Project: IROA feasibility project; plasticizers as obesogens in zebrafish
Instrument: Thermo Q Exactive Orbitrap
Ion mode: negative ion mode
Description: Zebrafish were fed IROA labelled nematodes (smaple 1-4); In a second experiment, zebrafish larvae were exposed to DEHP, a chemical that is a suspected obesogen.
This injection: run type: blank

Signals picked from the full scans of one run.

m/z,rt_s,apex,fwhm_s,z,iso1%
82.971,1026,2.1e4,6,-,-
99.926,1026,1.4e4,8,-,-
118.992,1026,1.2e4,7,-,-
74.003,1026,1.2e4,2,-,-
162.983,1026,1.6e4,7,-,-
215.010,1026,8.4e3,2,-,-
117.010,1027,1.5e4,3,-,-
86.024,1027,1.7e4,6,-,-
126.905,1027,1.1e4,17,-,-
112.999,1027,9.0e3,6,-,-
80.916,1027,1.1e4,5,-,-
98.975,1028,9.3e3,6,-,-
84.009,1028,5.5e4,15,-,-
128.047,1028,2.1e4,6,-,-
192.992,1028,1.7e4,12,-,-
109.999,1028,1.0e4,10,-,-
115.051,1029,3.8e4,8,-,-
73.016,1029,1.4e4,11,-,-
209.994,1030,1.0e4,16,-,-
116.928,1030,1.3e4,9,-,-
114.043,1030,1.4e4,9,-,-
164.997,1032,9.9e3,11,-,-
91.030,1032,3.4e4,2,-,-
